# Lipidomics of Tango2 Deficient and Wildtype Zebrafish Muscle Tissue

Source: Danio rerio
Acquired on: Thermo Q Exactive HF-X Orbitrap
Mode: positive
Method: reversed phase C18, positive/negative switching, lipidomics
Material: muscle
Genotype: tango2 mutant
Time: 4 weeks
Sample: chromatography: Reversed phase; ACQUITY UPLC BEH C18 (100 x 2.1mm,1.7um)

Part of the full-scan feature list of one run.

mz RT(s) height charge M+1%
642.6385 782 7.9e6 - -
652.6557 782 6.9e6 - -
362.3265 782 6.3e6 - -
658.6105 782 6.1e6 - -
588.6081 782 5.5e6 - -
537.4882 782 4.4e6 - -
947.7127 784 3.5e7 - -
969.6959 784 2.4e7 1 74
869.7212 784 2.0e7 - -
589.4829 784 1.9e7 1 37
985.6699 784 1.2e7 1 71
748.6457 784 4.6e6 - -
821.6660 785 7.4e7 1 61
862.7472 785 4.5e7 1 60
669.4878 785 3.6e7 1 55
843.6485 785 3.0e7 - -
563.4094 785 1.9e7 1 51
633.5823 785 1.7e7 - -
836.7314 785 1.6e7 1 55
617.4570 785 1.6e7 1 40
774.6607 785 1.4e7 1 44
549.4881 785 1.4e7 - -
1019.7109 785 1.3e7 - -
859.6227 785 1.2e7 1 85
668.6187 785 1.1e7 - -
607.5660 785 1.1e7 - -
696.5066 785 1.0e7 - -
395.3521 785 7.8e6 - -
1012.7939 785 6.8e6 - -
523.4724 785 6.3e6 - -
556.4445 785 6.2e6 - -
664.6599 786 1.9e7 1 48
886.6427 786 1.4e7 - -
751.6245 786 1.4e7 1 74
922.7276 786 1.3e7 - -
1103.8223 786 1.1e7 - -
349.2741 786 6.4e6 - -
369.3516 786 5.0e6 - -
682.6723 788 3.9e7 1 45
897.7527 788 1.9e7 - -
717.6189 788 1.5e7 - -
853.6964 788 8.2e6 - -
735.6276 788 7.0e6 - -
955.8050 788 5.5e6 - -
830.6758 788 5.1e6 - -
911.6527 789 6.1e7 1 67
855.6854 789 4.6e7 1 62
575.5036 789 4.3e7 - -
615.4989 789 3.8e7 1 50
946.7513 789 2.5e7 1 72
931.7474 789 2.3e7 1 70
950.7501 789 1.7e7 1 74
933.7759 789 1.4e7 1 41
1055.2991 789 9.0e6 1 103
974.8145 789 8.9e6 - -
317.2476 789 8.6e6 - -
791.6181 789 7.9e6 1 56
961.8048 789 5.8e6 - -
778.6049 789 4.8e6 - -
869.7499 790 5.4e7 1 57
879.7051 790 3.3e7 1 62
920.3089 790 2.0e7 1 91
904.7347 790 1.9e7 1 46
803.6185 790 1.5e7 - -
521.4359 790 1.3e7 1 37
1764.4167 790 1.2e7 1 44
763.5880 790 8.4e6 1 36
1753.4049 790 7.0e6 - -
751.5867 790 5.6e6 - -
805.6290 792 5.0e6 - -
783.6480 792 4.4e6 - -
923.7120 793 8.3e7 1 60
809.6666 793 2.4e7 1 69
937.7823 793 1.3e7 - -
539.4102 793 8.3e6 - -
831.6494 793 7.8e6 - -
521.4564 793 5.8e6 - -
884.7342 793 5.8e6 - -
658.6498 794 6.8e7 1 49
695.5027 794 3.1e7 1 43
973.7279 794 2.5e7 1 66
531.4413 794 2.4e7 1 42
676.6619 794 1.6e7 1 54
944.7504 794 1.4e7 - -
995.7078 794 1.1e7 1 73
638.6465 794 1.1e7 - -
1028.7674 794 7.4e6 - -
640.6399 794 5.6e6 - -
875.7526 794 4.4e6 - -
641.6425 794 3.9e6 - -
1519.9628 794 3.7e6 - -
959.7922 796 1.7e7 - -
985.8098 796 1.3e7 1 76
1023.7436 796 1.3e7 1 72
699.5959 796 9.4e6 - -
881.7131 796 8.5e6 - -
563.4671 796 7.9e6 - -
885.7516 796 6.9e6 - -
607.4720 796 5.8e6 - -
996.7705 796 4.9e6 - -
637.4835 796 4.2e6 - -
945.6967 797 3.4e7 1 63
848.7341 797 2.6e7 1 63
920.7351 797 2.5e7 - -
643.4729 797 1.6e7 1 47
961.6719 797 1.5e7 1 54
830.6694 797 6.7e6 - -
829.7267 797 5.5e6 - -
907.7749 797 5.4e6 - -
1467.9337 797 4.9e6 1 96
1452.9624 797 4.1e6 - -
787.6048 797 4.0e6 - -
264.2686 798 7.3e7 1 22
788.6768 798 6.6e7 1 61
650.6447 798 4.8e7 1 55
614.6235 798 4.7e7 1 48
1445.9504 798 2.8e7 1 75
964.7963 798 2.4e7 1 70
762.6606 798 2.3e7 1 55
902.7797 798 1.8e7 - -
671.5023 798 1.7e7 1 49
656.6523 798 1.0e7 - -
1469.9473 798 8.7e6 1 77
602.6236 798 8.7e6 - -
1512.9924 798 8.7e6 1 88
934.7490 798 7.2e6 1 65
771.6503 798 6.8e6 - -
552.5069 798 5.7e6 - -
756.5535 798 5.6e6 - -
904.7929 798 4.4e6 - -
759.5721 798 4.3e6 - -
1489.9947 798 4.0e6 - -
583.4723 800 7.7e7 1 43
800.6768 800 3.9e7 - -
560.4757 800 3.4e7 - -
581.4570 800 1.8e7 1 47
1495.9636 800 1.6e7 1 90
1471.9637 800 1.4e7 - -
1462.9758 800 1.1e7 1 69
493.4253 800 1.1e7 - -
604.5380 800 9.2e6 - -
639.4991 800 7.7e6 - -
908.7329 800 7.1e6 1 58
1521.9799 800 6.5e6 1 128
999.7407 800 5.7e6 - -
645.6299 800 4.4e6 - -
935.7073 800 3.9e6 - -
857.6634 801 3.4e7 1 50
822.7185 801 3.4e7 1 56
926.7271 801 3.2e7 - -
517.4254 801 2.3e7 1 43
860.7089 801 2.3e7 - -
876.7633 801 1.6e7 - -
885.6951 801 1.3e7 - -
751.6243 801 1.2e7 - -
900.7686 801 1.2e7 - -
563.5038 801 6.8e6 - -
829.6723 801 6.2e6 - -
762.5943 801 3.8e6 - -
869.6639 802 5.8e7 1 66
925.7865 802 3.2e7 1 69
951.8023 802 2.9e7 1 78
885.6381 802 2.4e7 1 49
872.7468 802 7.2e6 - -
907.6783 802 4.6e6 - -
543.4412 804 7.0e7 1 38
591.4410 804 4.7e7 1 46
920.7494 804 3.5e7 - -
519.4414 804 2.7e7 1 39
857.7503 804 2.3e7 1 57
844.6503 804 1.4e7 - -
1472.9686 804 1.1e7 - -
898.7560 804 8.3e6 - -
903.7835 804 8.2e6 - -
678.6758 804 6.9e6 - -
696.6866 804 6.5e6 - -
310.3104 804 4.0e6 - -
717.6182 805 4.2e7 1 49
937.6689 805 3.2e7 1 66
577.5196 805 2.9e7 1 46
797.6658 805 2.5e7 1 63
603.5346 805 2.1e7 - -
561.4859 805 1.7e7 - -
551.5037 805 1.6e7 - -
972.7658 805 1.4e7 1 58
883.7726 805 8.9e6 1 78
819.6484 805 8.3e6 - -
877.7679 805 8.2e6 - -
672.6653 805 6.9e6 - -
1488.9917 805 6.7e6 - -
593.5121 805 5.7e6 - -
336.2615 805 4.8e6 - -
990.8104 805 4.6e6 - -
1017.7741 806 8.4e7 1 55
949.7279 806 8.4e7 1 68
861.6970 806 7.3e7 - -
1042.7865 806 6.7e7 1 77
646.6506 806 3.9e7 1 50
971.7111 806 3.7e7 1 73
881.7320 806 3.3e7 - -
669.4877 806 2.7e7 1 45
940.7944 806 1.9e7 1 43
883.6793 806 1.9e7 1 59
899.7676 806 1.3e7 - -
987.6850 806 1.3e7 - -
697.5177 806 8.9e6 - -
953.8101 806 8.2e6 1 65
278.2844 806 8.2e6 - -
928.7943 806 8.1e6 - -
665.5142 806 5.5e6 - -
481.4251 806 4.7e6 - -
909.7866 806 4.4e6 - -
629.5497 806 4.0e6 - -
1004.7705 806 3.8e6 - -
845.6630 808 4.0e7 1 72
887.6531 808 3.1e7 1 57
952.7400 808 3.0e7 1 62
776.6766 808 2.6e7 - -
831.6868 808 2.4e7 1 59
652.6603 808 1.8e7 1 39
861.6391 808 1.5e7 1 56
856.7100 808 9.6e6 - -
536.4380 808 9.1e6 - -
507.4414 808 8.3e6 - -
805.6710 808 8.0e6 1 74
911.7103 808 7.4e6 - -
845.7227 808 7.0e6 - -
664.6609 808 5.5e6 - -
753.6032 808 4.5e6 - -
928.7384 809 8.4e7 1 69
994.3307 809 2.8e7 1 83
978.7547 809 2.1e7 1 63
673.5184 809 9.9e6 - -
1128.3176 809 9.7e6 1 103
884.7343 809 7.1e6 - -
279.0934 809 4.3e6 - -
1422.9544 809 4.2e6 - -
882.7319 810 3.1e7 - -
793.6343 810 6.1e6 - -
521.4366 810 4.7e6 - -
263.2371 810 3.9e6 - -
927.7666 812 3.7e7 - -
857.7030 812 3.5e7 1 64
1465.9934 812 1.1e7 1 41
805.6347 812 8.6e6 - -
912.7158 812 5.9e6 - -
1453.9759 812 5.5e6 - -
765.6019 812 4.9e6 - -
864.7653 813 6.0e7 1 49
913.6690 813 3.3e7 - -
591.4988 813 3.0e7 1 42
617.5145 813 2.8e7 - -
617.4567 813 2.1e7 1 48
1068.8040 813 1.5e7 - -
541.4257 813 1.4e7 1 46
873.7557 813 8.7e6 - -
962.8150 813 6.0e6 - -
269.2265 813 5.7e6 - -
791.6200 813 4.5e6 - -
935.7971 813 4.3e6 - -
802.6928 814 6.7e7 1 68
947.7124 814 2.8e7 1 68
1447.9647 814 2.8e7 1 89
1497.9786 814 1.6e7 1 83
777.6799 814 1.5e7 - -
932.7650 814 1.2e7 - -
847.7369 814 7.5e6 - -
785.6647 814 6.4e6 - -
779.6178 814 6.1e6 - -
565.5191 814 5.0e6 - -
975.7433 816 4.5e7 1 84
695.5041 816 2.0e7 1 54
533.4568 816 1.9e7 - -
997.7272 816 1.5e7 1 70
1464.9922 816 9.0e6 - -
966.8087 816 7.3e6 1 55
1491.0083 816 7.2e6 - -
1516.0082 816 5.4e6 1 110
811.6830 817 2.2e7 - -
860.6836 817 1.6e7 - -
833.6615 817 7.0e6 1 63
909.6948 817 5.7e6 - -
896.7527 818 5.6e7 - -
1019.7899 818 3.4e7 - -
887.7129 818 3.0e7 - -
914.6757 818 2.0e7 - -
1045.8075 818 1.1e7 - -
935.7719 818 8.5e6 - -
611.4668 818 6.9e6 - -
1769.4438 818 4.6e6 - -
807.6498 818 4.5e6 - -
335.2580 820 1.7e7 - -
259.2058 820 1.2e7 - -
241.1951 820 1.0e7 - -
1741.4290 820 7.6e6 1 83
1767.4444 820 6.3e6 - -
1730.4314 820 4.7e6 - -
954.7551 821 7.2e7 1 66
609.4878 821 2.0e7 1 35
764.6784 821 1.3e7 1 59
550.4920 821 1.3e7 - -
938.7287 821 6.1e6 - -
937.7261 821 5.8e6 - -
493.4257 821 5.5e6 - -
1492.0071 821 5.2e6 - -
672.5071 821 4.5e6 - -
1756.4400 821 4.3e6 - -
967.8746 821 4.0e6 - -
643.4720 822 2.9e7 1 43
871.7668 822 2.8e7 1 57
558.4604 822 1.7e7 - -
686.6822 822 1.6e7 1 39
618.5181 822 1.2e7 - -
534.4606 822 7.0e6 - -
910.7008 822 5.5e6 - -
1128.3149 822 5.1e6 - -
674.5228 822 4.6e6 - -
311.2579 822 4.2e6 - -
767.6201 822 4.2e6 - -
226.1355 822 3.9e6 - -
857.7384 824 4.0e7 - -
885.6957 824 2.7e7 1 71
519.4413 824 2.6e7 1 38
859.6784 824 2.3e7 - -
913.7268 824 1.6e7 - -
555.4411 824 1.1e7 - -
878.7790 824 1.1e7 - -
953.8179 824 1.1e7 1 60
884.7552 824 1.0e7 - -
635.5028 824 8.8e6 - -
1204.3385 824 8.7e6 1 64
1046.8119 824 7.7e6 - -
581.4566 825 3.5e7 1 45
1044.8001 825 2.2e7 - -
977.7607 825 1.8e7 1 86
1473.9783 825 1.5e7 1 85
821.6634 825 1.3e7 1 55
337.2738 825 1.0e7 - -
974.7832 825 8.7e6 - -
675.5352 825 8.6e6 1 64
697.5191 825 8.1e6 - -
927.7994 825 6.8e6 - -
1203.3359 825 5.8e6 - -
912.7163 825 5.6e6 - -
999.7408 825 5.5e6 - -
362.3267 825 3.9e6 - -
521.4568 826 8.2e7 1 37
923.7107 826 6.2e7 1 78
517.4255 826 4.6e7 1 32
799.6811 826 4.4e7 1 60
980.7702 826 4.2e7 1 61
660.6659 826 3.3e7 1 44
495.4410 826 3.2e7 1 34
939.6848 826 2.1e7 1 48
1068.3517 826 2.0e7 1 107
773.6657 826 1.3e7 1 66
960.7928 826 7.2e6 - -
962.7791 826 6.9e6 - -
285.2212 826 6.6e6 - -
850.7459 826 4.9e6 - -
939.7391 826 4.7e6 - -
607.4718 826 4.4e6 - -
587.5037 828 6.5e7 - -
947.7687 828 4.0e7 - -
922.7672 828 3.5e7 - -
914.7654 828 2.0e7 - -
627.5337 828 1.3e7 1 55
984.7930 828 5.8e6 - -
1424.9717 828 5.1e6 - -
879.7838 828 4.9e6 - -
556.4443 828 4.7e6 - -
593.5141 828 4.3e6 - -
1743.4436 828 4.2e6 - -
668.6180 828 3.9e6 - -
951.7434 829 4.4e7 1 66
847.6800 829 2.6e7 1 47
537.4883 829 1.2e7 - -
1070.8171 829 8.8e6 1 91
807.6857 829 8.0e6 1 76
846.7368 829 7.9e6 - -
928.8003 829 6.8e6 - -
543.4409 830 5.4e7 1 43
1020.8035 830 5.0e7 1 78
873.6941 830 4.3e7 1 51
926.7317 830 3.9e7 - -
1449.9793 830 3.0e7 1 90
669.4885 830 2.0e7 - -
1475.9914 830 1.7e7 1 87
778.6918 830 1.6e7 1 43
973.7242 830 1.1e7 1 64
889.6686 830 1.1e7 - -
1467.0062 830 8.6e6 1 116
652.5379 830 6.9e6 - -
1500.9990 830 6.8e6 1 68
899.7111 833 6.5e7 1 71
859.7164 833 4.7e7 1 68
915.6853 833 2.4e7 1 54
317.2478 833 1.1e7 - -
950.7310 833 6.5e6 - -
832.5865 833 4.1e6 - -
